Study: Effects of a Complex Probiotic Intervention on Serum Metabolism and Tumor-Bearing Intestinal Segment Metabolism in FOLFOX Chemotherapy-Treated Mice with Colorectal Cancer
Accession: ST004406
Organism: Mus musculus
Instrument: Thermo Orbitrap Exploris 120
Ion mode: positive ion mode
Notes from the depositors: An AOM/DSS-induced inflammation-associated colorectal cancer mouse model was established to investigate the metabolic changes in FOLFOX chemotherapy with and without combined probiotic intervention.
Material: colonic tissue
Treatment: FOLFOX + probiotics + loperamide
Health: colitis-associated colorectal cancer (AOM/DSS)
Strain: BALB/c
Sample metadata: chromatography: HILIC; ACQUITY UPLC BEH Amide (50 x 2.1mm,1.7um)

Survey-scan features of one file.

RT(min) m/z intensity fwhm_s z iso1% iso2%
2.47 286.036 4.6e5 3 - - -
2.47 394.161 4.3e5 3 - - -
2.47 227.102 4.3e5 7 - - -
2.47 289.103 4.2e5 3 - - -
2.47 413.156 3.9e5 3 - - -
2.47 103.123 3.9e5 7 - - -
2.47 118.065 3.5e5 3 - - -
2.47 185.071 3.4e5 4 - - -
2.47 282.027 2.9e5 3 - - -
2.47 289.010 2.9e5 5 - - -
2.47 286.089 2.8e5 7 - - -
2.47 301.151 2.0e5 3 - - -
2.47 184.073 2.0e5 13 - - -
2.47 211.107 1.8e5 3 - - -
2.47 345.213 1.7e5 5 - - -
2.48 205.061 1.9e6 13 1 14 -
2.48 589.172 7.3e5 3 - - -
2.48 420.090 3.7e5 7 - - -
2.48 150.006 3.4e5 7 - - -
2.48 256.129 3.1e5 5 - - -
2.48 328.063 3.0e5 4 - - -
2.48 407.032 2.6e5 5 - - -
2.48 114.091 2.2e5 13 - - -
2.48 159.113 2.2e5 11 - - -
2.48 332.181 1.8e5 3 - - -
2.49 99.092 2.3e6 7 - - -
2.49 274.212 1.0e6 5 - - -
2.49 567.190 7.1e5 3 - - -
2.49 112.062 5.7e5 9 - - -
2.49 320.175 4.4e5 3 - - -
2.49 134.032 4.2e5 9 - - -
2.49 349.166 3.8e5 3 - - -
2.49 116.070 3.8e5 52 - - -
2.49 391.059 3.5e5 3 - - -
2.49 228.027 3.2e5 8 - - -
2.49 410.189 2.9e5 4 - - -
2.49 153.054 2.9e5 3 - - -
2.49 128.095 2.5e5 7 - - -
2.49 326.207 2.5e5 3 - - -
2.49 206.045 2.3e5 7 - - -
2.49 242.113 2.1e5 6 - - -
2.49 153.041 2.0e5 3 - - -
2.49 404.116 1.9e5 7 - - -
2.49 342.153 1.8e5 3 - - -
2.49 156.113 1.7e5 11 - - -
2.50 760.585 1.0e6 7 1 50 20
2.50 85.076 8.5e5 11 - - -
2.50 734.569 7.9e5 7 1 55 -
2.50 314.207 6.3e5 4 - - -
2.50 215.139 4.7e5 4 - - -
2.50 810.600 4.4e5 7 1 56 29
2.50 359.229 3.2e5 4 - - -
2.50 484.229 2.8e5 3 - - -
2.50 244.000 2.4e5 6 - - -
2.51 175.119 1.7e6 7 1 6 -
2.51 133.099 1.1e6 3 - - -
2.51 316.127 1.0e6 3 - - -
2.51 335.128 9.4e5 3 - - -
2.51 198.974 9.0e5 3 - - -
2.51 332.101 8.7e5 3 - - -
2.51 252.102 5.9e5 3 - - -
2.51 85.028 5.5e5 3 - - -
2.51 450.245 5.3e5 3 - - -
2.51 111.016 5.2e5 11 - - -
2.51 271.097 5.2e5 3 - - -
2.51 786.600 4.8e5 7 1 50 -
2.51 85.030 4.6e5 3 - - -
2.51 337.139 4.4e5 3 - - -
2.51 236.124 4.3e5 3 - - -
2.51 248.043 3.8e5 3 - - -
2.51 175.001 3.7e5 7 - - -
2.51 360.177 3.7e5 3 - - -
2.51 379.171 3.7e5 3 - - -
2.51 288.070 2.9e5 7 - - -
2.51 266.088 2.8e5 7 - - -
2.51 788.614 2.7e5 7 - - -
2.51 319.151 2.4e5 3 - - -
2.51 704.578 2.3e5 5 - - -
2.51 357.109 2.3e5 4 - - -
2.51 426.028 2.2e5 4 - - -
2.51 398.204 2.1e5 3 - - -
2.51 338.147 2.0e5 5 - - -
2.51 376.154 1.9e5 3 - - -
2.52 255.119 1.5e6 5 1 17 11
2.52 342.170 1.2e6 3 - - -
2.52 633.356 1.1e6 3 1 38 -
2.52 345.187 1.1e6 3 1 23 -
2.52 173.080 8.9e5 3 - - -
2.52 214.092 8.9e5 5 - - -
2.52 173.128 8.1e5 5 - - -
2.52 254.136 7.8e5 4 - - -
2.52 446.203 7.5e5 3 - - -
2.52 326.192 7.4e5 3 - - -
2.52 264.126 6.7e5 3 - - -
2.52 146.060 6.4e5 4 - - -
2.52 304.044 6.4e5 7 - - -
2.52 176.066 5.6e5 4 - - -
2.52 416.261 5.2e5 3 - - -
2.52 174.055 5.1e5 4 - - -
2.52 241.093 4.6e5 7 - - -
2.52 230.070 4.3e5 5 - - -
2.52 214.948 4.2e5 4 - - -
2.52 270.109 3.9e5 6 - - -
2.52 170.060 3.5e5 3 - - -
2.52 159.092 3.2e5 3 - - -
2.52 419.279 3.1e5 3 - - -
2.52 349.100 2.9e5 3 - - -
2.52 361.165 2.8e5 3 - - -
2.52 258.137 2.7e5 3 - - -
2.52 279.049 2.7e5 6 - - -
2.52 134.115 2.7e5 3 - - -
2.52 263.075 2.6e5 6 - - -
2.52 87.093 2.3e5 3 - - -
2.52 296.053 2.1e5 10 - - -
2.52 225.029 2.1e5 12 - - -
2.52 783.571 2.1e5 6 - - -
2.52 350.171 1.8e5 5 - - -
2.53 142.134 1.5e6 5 - - -
2.53 146.165 1.4e6 11 - - -
2.53 162.055 1.3e6 7 1 10 -
2.53 320.127 1.1e6 3 - - -
2.53 192.065 1.0e6 4 - - -
2.53 233.152 9.8e5 5 - - -
2.53 290.196 9.6e5 3 - - -
2.53 221.095 8.6e5 3 - - -
2.53 74.071 8.5e5 12 - - -
2.53 207.080 8.1e5 3 - - -
2.53 125.107 6.0e5 5 - - -
2.53 144.113 5.1e5 12 - - -
2.53 231.091 4.6e5 5 - - -
2.53 430.265 3.8e5 3 - - -
2.53 225.123 3.8e5 8 - - -
2.53 227.042 2.1e5 7 - - -
2.53 100.095 1.9e5 7 - - -
2.53 300.191 1.7e5 7 - - -
2.55 202.107 2.2e6 3 - - -
2.55 229.155 2.2e6 3 - - -
2.55 184.097 8.5e5 3 - - -
2.55 403.143 7.2e5 3 - - -
2.55 373.182 5.9e5 3 - - -
2.55 299.091 5.8e5 3 - - -
2.55 259.104 3.3e5 5 - - -
2.55 203.150 2.9e5 3 - - -
2.55 125.025 2.2e5 11 - - -
2.56 117.048 3.8e5 3 - - -
2.56 264.082 3.2e5 3 - - -
2.56 283.114 3.1e5 3 - - -
2.57 302.111 9.9e5 3 - - -
2.57 191.150 8.8e5 3 - - -
2.57 318.086 5.5e5 3 - - -
2.57 144.102 4.5e5 3 - - -
2.57 205.166 4.5e5 3 - - -
2.57 340.067 2.4e5 3 - - -
2.58 216.054 1.6e6 3 - - -
2.58 266.203 1.4e6 3 - - -
2.58 200.077 1.2e6 3 - - -
2.58 158.040 9.3e5 3 - - -
2.59 222.183 6.7e5 3 - - -
2.62 394.114 1.4e6 3 - - -
2.62 427.023 4.7e5 3 - - -
2.62 378.137 4.6e5 3 - - -
2.62 342.170 4.4e5 5 - - -
2.62 166.036 2.3e5 4 - - -
2.62 512.168 1.8e5 3 - - -
2.63 243.183 1.3e6 5 - - -
2.63 205.044 1.3e6 3 - - -
2.63 221.018 9.8e5 4 - - -
2.63 236.074 7.5e5 6 - - -
2.63 411.050 4.8e5 3 - - -
2.63 490.187 4.1e5 3 - - -
2.63 258.093 3.3e5 5 - - -
2.63 184.059 2.6e5 3 - - -
2.63 277.101 2.5e5 6 - - -
2.63 416.096 2.5e5 3 - - -
2.63 468.205 2.4e5 3 - - -
2.63 416.260 2.4e5 3 - - -
2.63 273.135 2.0e5 3 - - -
2.65 147.117 3.1e5 14 - - -
2.65 307.122 2.8e5 7 - - -
2.65 252.048 2.5e5 6 - - -
2.65 570.457 1.7e5 8 - - -
2.66 555.310 5.2e5 3 - - -
2.66 237.090 2.8e5 3 - - -
2.67 168.025 5.6e5 9 - - -
2.67 294.145 3.8e5 3 - - -
2.67 281.030 1.9e5 8 - - -
2.68 148.114 1.3e6 14 1 7 -
2.68 158.067 4.1e5 8 - - -
2.68 143.035 2.2e5 8 - - -
2.68 179.005 2.1e5 3 - - -
2.69 247.111 1.0e6 4 1 10 -
2.69 265.077 6.6e5 4 - - -
2.69 506.278 3.7e5 3 - - -
2.69 553.294 2.9e5 4 - - -
2.69 399.271 1.8e5 5 - - -
2.70 239.103 2.7e6 3 - - -
2.70 279.134 7.1e5 3 - - -
2.70 260.197 6.9e5 5 - - -
2.70 104.135 5.2e5 6 - - -
2.70 213.063 4.1e5 7 - - -
2.70 281.054 3.5e5 4 - - -
2.70 288.203 3.1e5 5 - - -
2.70 180.049 2.4e5 5 - - -
2.70 76.076 2.0e5 5 - - -
2.70 217.064 1.9e5 3 - - -
2.71 191.081 2.0e6 6 1 8 -
2.71 337.056 9.6e5 3 - - -
2.71 230.139 8.9e5 3 - - -
2.71 162.055 8.6e5 6 - - -
2.71 229.032 4.5e5 4 - - -
2.71 194.022 4.4e5 4 - - -
2.71 102.055 3.4e5 5 - - -
2.71 151.058 3.4e5 4 - - -
2.71 354.107 3.2e5 3 - - -
2.71 196.023 3.2e5 4 - - -
2.71 307.044 3.1e5 6 - - -
2.71 176.139 2.8e5 6 - - -
2.71 142.976 2.6e5 8 - - -
2.71 290.149 2.4e5 4 - - -
2.71 370.084 2.2e5 3 - - -
2.71 174.055 2.2e5 8 - - -
2.71 229.037 2.0e5 6 - - -
2.71 213.054 2.0e5 4 - - -
2.71 420.091 1.8e5 6 - - -
2.71 291.070 1.8e5 8 - - -
2.71 209.996 1.7e5 4 - - -
2.71 265.999 1.7e5 3 - - -
2.73 219.136 2.2e6 4 - - -
2.73 232.049 2.2e6 4 1 13 17
2.73 104.053 2.0e6 5 - - -
2.73 240.120 1.9e6 3 - - -
2.73 159.065 1.2e6 3 - - -
2.73 254.031 1.1e6 5 1 19 17
2.73 321.079 8.7e5 3 - - -
2.73 184.003 8.6e5 9 - - -
2.73 248.026 7.4e5 4 - - -
2.73 85.030 7.1e5 3 - - -
2.73 256.094 6.6e5 3 1 11 -
2.73 246.145 5.1e5 3 - - -
2.73 343.060 5.0e5 3 - - -
2.73 430.316 4.7e5 3 - - -
2.73 300.129 4.6e5 2 - - -
2.73 359.037 4.3e5 3 - - -
2.73 321.239 3.9e5 3 - - -
2.73 270.059 3.7e5 4 - - -
2.73 257.005 3.2e5 4 - - -
2.73 314.009 2.8e5 4 - - -
2.73 206.078 2.8e5 12 - - -
2.73 199.101 2.7e5 8 - - -
2.73 139.988 2.7e5 10 - - -
2.73 235.023 2.6e5 4 - - -
2.73 263.074 2.4e5 6 - - -
2.73 507.274 2.1e5 3 - - -
2.73 100.113 2.0e5 3 - - -
2.73 272.982 2.0e5 3 - - -
2.73 323.040 1.9e5 8 - - -
2.73 371.043 1.9e5 3 - - -
2.73 316.106 1.9e5 3 - - -
2.73 345.249 1.9e5 3 - - -
2.73 404.116 1.9e5 8 - - -
2.73 412.071 1.9e5 3 - - -
2.73 197.992 1.9e5 7 - - -
2.73 444.014 1.9e5 3 - - -
2.73 182.075 1.8e5 6 - - -
2.73 330.202 1.8e5 11 - - -
2.73 758.569 1.8e5 17 1 54 -
2.73 261.039 1.7e5 3 - - -
2.73 221.092 1.7e5 4 - - -
2.74 158.012 1.2e6 10 - - -
2.74 138.055 9.1e5 4 - - -
2.74 85.028 7.7e5 3 - - -
2.74 263.061 3.3e5 3 - - -
2.74 286.107 3.0e5 4 - - -
2.74 222.055 2.5e5 12 - - -
2.74 279.038 2.4e5 4 - - -
2.74 212.079 2.2e5 5 - - -
2.74 298.116 2.0e5 3 - - -
2.74 352.009 1.9e5 3 - - -
2.75 142.035 1.8e6 10 - - -
2.75 175.108 1.5e6 3 - - -
2.75 166.051 1.5e6 10 1 10 -
2.75 269.113 4.3e5 3 - - -
2.75 144.032 2.7e5 14 - - -
2.75 297.991 2.7e5 8 - - -
2.75 212.114 2.6e5 3 - - -
2.75 247.004 2.4e5 7 - - -
2.75 245.150 2.1e5 5 - - -
2.75 150.077 2.1e5 7 - - -
2.75 262.981 1.9e5 7 - - -
2.75 78.956 1.7e5 13 - - -
2.76 189.123 2.8e6 3 - - -
2.76 124.024 2.4e6 8 1 11 -
2.76 200.023 1.1e6 7 1 10 -
2.76 199.001 1.0e6 20 1 8 43
2.76 184.045 8.6e5 8 - - -
2.76 141.113 6.3e5 6 - - -
2.76 199.999 6.0e5 9 - - -
2.76 117.048 5.7e5 10 - - -
2.76 98.975 5.3e5 10 - - -
2.76 191.105 4.5e5 5 - - -
2.76 157.083 3.9e5 6 - - -
2.76 144.113 3.3e5 8 - - -
2.76 104.992 3.1e5 8 - - -
2.76 154.134 2.7e5 6 - - -
2.76 148.060 2.5e5 10 - - -
2.76 240.003 2.5e5 3 - - -
2.76 290.196 2.3e5 3 - - -
2.76 222.005 2.1e5 6 - - -
2.76 143.995 2.1e5 10 - - -
2.76 171.113 2.1e5 5 - - -
2.76 188.082 2.0e5 16 - - -
2.76 158.972 1.8e5 8 - - -
2.76 158.997 1.7e5 5 - - -
2.76 104.081 1.7e5 5 - - -
2.77 99.092 2.2e6 15 1 5 -
2.77 89.034 1.8e6 8 - - -
2.77 74.096 1.4e6 16 - - -
2.77 142.134 1.1e6 9 - - -
2.77 112.050 9.0e5 10 - - -
2.77 136.062 7.6e5 7 - - -
2.77 145.108 6.4e5 9 - - -
2.77 111.055 4.9e5 11 - - -
2.77 125.107 4.4e5 16 - - -
2.77 89.071 4.3e5 7 - - -
2.77 138.041 4.0e5 7 - - -
2.77 103.123 3.4e5 6 - - -
2.77 88.087 3.3e5 12 - - -
2.77 117.102 2.8e5 8 - - -
2.77 428.301 2.7e5 3 - - -
2.77 155.067 2.2e5 9 - - -
2.77 292.075 2.1e5 16 - - -
2.77 74.071 2.0e5 12 - - -
2.77 129.139 1.9e5 12 - - -
2.78 162.076 2.2e6 4 - - -
2.78 175.119 1.7e6 18 1 8 -
2.78 168.090 1.6e6 5 - - -
2.78 89.107 1.1e6 13 - - -
2.78 525.102 4.3e5 3 - - -
2.78 236.131 4.0e5 3 - - -
2.78 207.028 3.4e5 10 - - -
2.78 128.082 2.7e5 13 - - -
2.78 147.113 2.4e5 11 - - -
2.78 650.116 2.1e5 4 - - -
2.79 303.145 1.7e6 8 1 21 -
2.79 205.118 1.5e6 5 1 12 -
2.79 246.133 1.4e6 3 - - -
2.79 707.562 6.0e5 4 1 60 -
2.79 575.556 5.4e5 5 - - -
2.79 171.076 5.0e5 5 - - -
2.79 286.176 4.8e5 3 - - -
2.79 762.080 3.5e5 4 - - -
2.79 163.050 2.9e5 8 - - -
2.79 895.082 2.7e5 4 1 64 -
2.79 771.066 2.6e5 4 - - -
2.79 157.097 2.1e5 5 - - -
2.79 342.156 1.9e5 4 - - -
2.79 220.108 1.8e5 8 - - -
2.80 228.109 2.5e6 5 1 9 -
2.80 1018.151 2.4e6 3 1 41 40
2.80 893.136 1.8e6 3 1 55 36
2.80 768.122 1.6e6 3 1 54 26
2.80 697.101 1.5e6 3 1 50 -
2.80 127.021 1.5e6 3 - - -
2.80 830.628 1.5e6 3 1 73 -
2.80 148.004 1.4e6 9 - - -
2.80 108.011 1.3e6 3 - - -
2.80 1143.166 1.1e6 3 1 70 -
2.80 822.115 1.1e6 3 1 71 -
2.80 884.623 9.3e5 2 1 84 -
2.80 955.643 7.9e5 3 - - -
2.80 956.642 7.7e5 3 - - -
2.80 699.575 6.9e5 4 1 66 -
2.80 163.978 6.8e5 9 - - -
2.80 127.019 6.5e5 4 - - -
2.80 1080.658 6.2e5 2 - - -
2.80 582.546 6.1e5 5 1 61 -
2.80 831.130 6.0e5 3 - - -
2.80 643.107 5.8e5 3 - - -
2.80 457.532 5.7e5 5 1 41 -
2.80 122.081 5.7e5 14 - - -
2.80 393.078 5.6e5 3 - - -
2.80 697.602 5.6e5 3 2 137 -
2.80 396.023 5.5e5 5 - - -
2.80 630.073 4.7e5 3 - - -
2.80 822.616 4.7e5 3 - - -
2.80 734.569 3.8e5 4 1 48 -
2.80 703.575 3.8e5 3 - - -
2.80 894.634 3.1e5 3 - - -
2.80 755.088 3.0e5 3 - - -
2.80 832.576 3.0e5 5 1 74 -
2.80 134.117 2.8e5 5 - - -
2.80 237.098 2.7e5 4 - - -
2.80 700.074 2.6e5 5 - - -
2.80 183.076 2.5e5 6 - - -
2.80 786.600 2.2e5 6 - - -
2.80 701.072 2.1e5 4 - - -
2.80 950.601 2.1e5 3 - - -
2.80 156.077 2.1e5 8 - - -
2.80 273.019 1.7e5 9 - - -
2.82 395.024 1.8e6 6 - - -
